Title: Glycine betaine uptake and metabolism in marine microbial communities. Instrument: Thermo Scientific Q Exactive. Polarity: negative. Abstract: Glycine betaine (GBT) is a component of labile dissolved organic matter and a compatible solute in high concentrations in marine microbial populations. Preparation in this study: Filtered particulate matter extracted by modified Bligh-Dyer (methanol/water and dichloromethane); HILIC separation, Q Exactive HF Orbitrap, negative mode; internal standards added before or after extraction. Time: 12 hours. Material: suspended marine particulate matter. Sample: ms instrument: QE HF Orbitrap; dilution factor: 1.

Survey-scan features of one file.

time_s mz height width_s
709 65.013 5.4e5 8
709 82.029 4.4e5 6
709 163.062 4.4e5 4
709 68.013 4.4e5 8
709 131.035 3.7e5 7
709 82.040 3.7e5 5
709 123.055 3.5e5 5
709 110.035 3.3e5 7
709 150.066 3.3e5 8
709 133.051 2.7e5 8
709 189.077 1.9e5 6
709 138.066 1.9e5 10
709 348.870 1.2e5 9
709 113.034 1.1e5 6
710 175.061 2.0e5 31
710 173.045 1.2e5 8
711 116.933 1.2e5 13
712 352.146 4.7e5 11
712 177.077 9.3e4 6
713 211.037 2.1e5 7
713 389.126 1.8e5 9
714 341.109 5.1e5 12
714 375.132 4.1e5 12
714 249.970 1.5e5 32
714 114.019 1.4e5 9
714 397.100 9.2e4 9
715 416.145 4.1e5 9
715 94.992 1.7e5 14
715 328.879 1.4e5 7
715 397.113 1.2e5 6
716 60.979 2.2e5 20
716 60.967 2.1e5 15
716 80.011 1.6e5 19
717 61.004 3.3e5 18
717 138.019 1.2e5 8
719 146.024 9.0e4 10
721 227.952 2.1e5 53
722 346.056 1.8e5 10
723 74.024 2.2e5 17
723 293.176 1.2e5 10
724 139.031 1.5e5 12
725 339.904 2.3e5 84
725 373.023 1.4e5 9
726 104.034 3.6e5 16
726 105.935 2.3e5 36
726 256.236 1.0e5 8
727 84.008 2.2e5 82
727 164.071 1.5e5 10
728 121.051 6.0e5 6
728 130.040 4.7e5 10
728 134.035 4.7e5 6
728 171.067 4.7e5 5
728 105.045 4.6e5 5
728 120.056 4.5e5 6
728 136.051 4.5e5 4
728 148.051 4.4e5 6
728 122.035 4.4e5 5
728 163.062 4.4e5 3
728 157.051 4.2e5 6
728 118.040 4.0e5 7
728 186.078 3.4e5 3
728 159.067 3.4e5 3
728 133.051 3.2e5 3
728 129.055 8.1e4 10
730 186.025 3.0e5 15
730 202.003 2.7e5 17
731 60.870 6.3e5 19
731 61.027 3.2e5 36
731 171.138 1.3e5 41
732 227.948 2.3e5 65
732 241.996 2.1e5 14
732 112.985 1.3e5 20
732 346.872 1.2e5 12
733 60.980 2.2e5 6
733 60.957 2.1e5 8
733 63.999 1.5e5 8
733 299.987 1.3e5 11
733 353.028 1.0e5 8
734 315.081 2.9e5 9
734 337.063 2.1e5 9
734 337.051 1.7e5 9
734 315.069 1.6e5 10
734 359.045 1.5e5 8
734 175.061 9.8e4 4
734 100.039 9.5e4 10
735 291.990 1.4e5 13
735 129.091 1.3e5 13
736 208.020 3.0e5 17
736 65.013 2.5e5 10
737 226.018 3.1e5 14
737 61.005 2.2e5 37
739 273.993 1.5e5 13
739 348.870 1.1e5 11
739 331.983 1.0e5 9
739 60.979 2.6e5 16
739 61.004 2.3e5 32
739 214.933 8.8e4 8
740 161.045 2.4e5 20
740 214.048 2.1e5 12
740 159.067 1.4e5 8
742 143.107 2.1e5 50
743 114.935 2.4e5 32
746 132.029 4.6e5 13
746 172.976 1.5e5 13
746 328.879 1.2e5 16
747 131.082 3.0e5 12
747 138.019 1.2e5 15
748 92.024 5.7e5 4
748 68.013 5.0e5 6
748 148.051 4.9e5 6
748 122.035 4.6e5 4
748 82.029 4.6e5 5
748 136.051 4.4e5 7
748 131.035 4.4e5 6
748 86.024 3.9e5 6
748 150.066 3.6e5 13
748 163.062 3.5e5 15
748 110.035 3.3e5 5
748 124.051 3.2e5 4
748 175.062 3.0e5 5
748 157.051 2.9e5 15
748 95.024 2.8e5 10
748 162.067 2.7e5 12
748 189.078 2.6e5 8
748 107.024 2.6e5 15
748 82.040 2.5e5 6
748 177.078 2.5e5 8
748 99.019 2.5e5 5
748 147.067 2.0e5 27
748 74.024 1.6e5 11
748 96.008 1.3e5 14
748 312.902 8.9e4 9
750 188.954 1.6e5 20
750 256.911 1.5e5 7
751 174.088 3.2e5 12
751 61.006 2.6e5 17
751 115.039 1.8e5 27
751 80.916 1.3e5 12
751 78.918 1.0e5 12
752 147.029 4.6e5 18
752 60.979 1.9e5 12
752 72.008 1.3e5 15
753 116.933 1.0e5 10
754 118.040 4.1e5 9
754 192.998 1.3e5 9
755 77.053 2.9e5 10
755 85.028 1.7e5 24
755 101.023 1.6e5 73
755 146.024 1.4e5 20
757 73.028 3.0e5 67
758 244.903 1.9e5 6
758 129.018 1.0e5 7
759 145.013 2.2e5 9
761 210.059 1.9e5 57
762 60.979 2.0e5 7
762 60.973 1.7e5 13
762 237.124 1.1e5 12
762 115.003 9.0e4 8
764 352.146 4.8e5 13
764 171.138 1.8e5 39
764 375.119 1.5e5 16
765 416.145 3.8e5 6
765 341.109 1.9e5 9
765 415.112 1.3e5 12
766 375.132 4.3e5 13
766 431.089 1.4e5 9
767 60.967 2.9e5 32
768 60.967 2.1e5 12
768 61.009 1.4e5 4
769 121.051 6.0e5 6
769 136.051 5.8e5 4
769 130.040 5.6e5 7
769 148.051 5.3e5 5
769 157.051 4.8e5 6
769 122.035 4.7e5 6
769 163.062 4.5e5 11
769 171.067 4.4e5 5
769 134.035 4.2e5 10
769 118.040 4.0e5 7
769 68.013 3.8e5 12
769 133.051 3.7e5 6
769 105.045 3.7e5 9
769 123.055 3.0e5 13
769 150.066 3.0e5 8
769 186.078 3.0e5 7
769 175.062 2.9e5 11
769 159.067 2.8e5 12
769 107.024 2.7e5 10
769 162.067 2.4e5 13
769 95.024 2.3e5 13
769 189.077 2.2e5 9
769 110.035 1.7e5 8
769 124.051 1.7e5 19
769 138.066 1.5e5 7
769 60.977 1.9e5 17
769 323.029 1.3e5 10
772 140.965 3.7e5 71
772 135.944 3.3e5 108
773 111.055 1.8e5 14
775 181.014 1.6e5 14
775 286.889 1.3e5 15
778 112.985 1.5e5 21
778 297.886 1.5e5 11
778 211.917 1.2e5 15
778 141.000 1.0e5 10
779 92.049 1.5e5 47
780 61.005 1.9e5 9
780 294.877 1.8e5 17
780 257.910 9.3e4 11
781 103.003 3.6e5 15
782 121.028 5.3e5 18
782 116.933 1.4e5 17
783 131.035 2.8e5 7
783 203.929 1.2e5 22
783 172.062 9.3e4 7
784 91.029 5.7e5 6
784 145.051 5.5e5 6
784 65.013 4.7e5 5
784 60.947 4.0e5 215
784 130.040 3.4e5 5
784 123.055 2.9e5 7
784 171.067 2.6e5 5
784 122.035 2.3e5 5
784 157.051 2.1e5 6
784 138.066 2.1e5 8
784 133.051 2.0e5 8
784 175.062 1.7e5 9
785 288.887 1.5e5 6
785 199.170 7.4e4 7
786 304.921 1.3e5 21
786 85.028 9.1e4 12
788 138.019 2.0e5 13
788 330.872 1.5e5 13
788 294.904 1.2e5 22
788 115.003 1.7e5 30
788 166.957 1.4e5 50
788 146.024 1.2e5 15
789 61.027 3.3e5 31
789 289.897 1.5e5 9
789 236.915 1.4e5 8
789 112.998 1.2e5 16
789 327.863 1.1e5 8
790 60.870 6.1e5 7
790 214.933 2.5e5 54
790 264.900 1.4e5 9
790 412.849 1.3e5 6
790 99.019 1.1e5 15
792 265.910 1.8e5 13
792 272.924 1.8e5 28
792 74.023 1.7e5 28
792 182.955 1.1e5 33
792 112.985 1.1e5 4
793 262.908 2.7e5 44
793 122.035 2.1e5 8
793 125.899 1.5e5 37
794 246.930 3.9e5 59
794 122.967 2.3e5 51
794 76.990 1.3e5 28
794 116.933 1.1e5 10
795 148.051 4.8e5 6
795 163.062 4.0e5 8
795 131.035 3.9e5 7
795 162.959 3.7e5 65
795 118.040 3.6e5 10
795 186.078 2.8e5 5
795 256.911 2.7e5 28
795 188.954 2.2e5 72
795 90.009 2.2e5 9
795 214.081 2.1e5 25
795 235.904 1.7e5 12
795 149.046 1.7e5 6
795 137.035 1.2e5 7
795 100.039 9.2e4 7
796 82.029 3.2e5 20
796 68.013 2.4e5 7
796 144.056 1.7e5 8
796 203.928 1.3e5 6
796 121.040 1.3e5 9
796 129.091 1.3e5 23
797 60.957 3.4e5 35
797 80.011 1.9e5 80
798 244.904 2.4e5 19
798 247.912 2.3e5 19
798 328.879 2.0e5 65
798 256.891 1.8e5 91
798 253.903 1.2e5 16
799 148.961 3.9e5 65
799 87.008 1.7e5 40
800 180.957 5.8e5 70
800 222.930 1.2e5 8
800 190.918 1.0e5 7
801 188.939 2.1e5 43
801 314.882 1.2e5 8
801 157.012 7.0e4 10
802 60.980 5.1e5 8
802 61.004 4.6e5 7
803 222.915 4.8e5 68
803 101.023 1.7e5 49
803 286.923 1.0e5 7
803 293.176 9.1e4 9
804 347.859 1.5e5 9
805 148.051 6.2e5 5
805 97.040 2.4e5 5
805 346.878 2.1e5 41
805 238.949 2.1e5 65
805 172.062 2.1e5 7
805 114.019 1.5e5 19
805 152.046 1.2e5 5
805 131.035 6.2e5 4
805 136.051 6.0e5 5
805 92.024 5.9e5 5
805 65.013 5.8e5 5
805 134.035 5.7e5 5
805 171.067 5.6e5 5
805 186.078 5.6e5 4
805 157.051 5.4e5 4
805 121.051 5.4e5 4
805 130.040 5.3e5 4
805 163.062 5.3e5 9
805 120.056 5.1e5 6
805 159.067 4.8e5 4
805 118.040 4.7e5 4
805 105.045 4.7e5 8
805 122.035 4.6e5 5
805 162.067 4.5e5 4
805 82.029 4.4e5 8
805 175.062 4.2e5 6
805 81.045 4.1e5 6
805 123.055 3.7e5 6
805 124.051 3.5e5 6
805 147.067 3.4e5 9
805 82.040 3.2e5 9
805 173.083 3.0e5 7
805 138.066 2.8e5 9
805 189.078 2.6e5 5
805 110.035 2.6e5 5
805 99.019 2.3e5 9
805 146.071 2.3e5 10
805 149.046 2.3e5 9
805 95.024 2.3e5 11
805 111.055 2.2e5 17
805 198.078 2.0e5 6
805 90.009 1.9e5 14
805 125.035 1.9e5 11
805 216.089 1.9e5 9
805 74.023 1.8e5 32
805 177.077 1.7e5 8
805 108.019 1.7e5 6
805 161.046 1.7e5 6
805 190.073 1.6e5 7
805 288.887 1.5e5 27
805 135.055 1.5e5 5
805 213.088 1.4e5 14
805 342.879 1.0e5 7
805 164.082 1.0e5 9
806 60.967 2.9e5 25
806 227.916 1.7e5 12
807 236.915 1.3e5 11
807 141.001 8.4e4 8
809 60.967 2.3e5 8
809 286.889 1.5e5 40
809 304.921 1.2e5 19
810 280.906 3.4e5 68
815 228.932 3.1e5 28
815 227.944 2.1e5 26
815 76.990 1.7e5 37
816 172.976 1.9e5 27
816 146.024 1.0e5 36
817 116.933 1.3e5 12
817 129.055 8.8e4 27
819 171.991 4.6e5 9
819 75.993 1.8e5 61
819 213.074 1.8e5 6
819 253.903 1.5e5 13
820 96.969 4.5e5 63
820 60.979 3.9e5 20
820 61.007 1.8e5 8
821 312.902 2.1e5 61
821 249.970 1.1e5 10
821 196.935 1.0e5 16
822 129.091 1.2e5 9
823 121.051 6.4e5 8
823 163.062 6.3e5 8
823 131.035 6.1e5 7
823 120.056 5.6e5 13
823 82.029 5.6e5 9
823 150.066 5.5e5 4
823 95.024 4.3e5 9
823 123.055 4.3e5 9
823 133.051 4.2e5 8
823 159.067 4.0e5 7
823 110.035 3.9e5 7
823 175.062 3.7e5 8
823 107.024 3.5e5 9
823 124.051 3.3e5 11
823 99.019 2.5e5 16
823 96.008 1.8e5 9
823 190.073 1.4e5 11
824 227.948 1.9e5 12
824 289.897 1.2e5 5
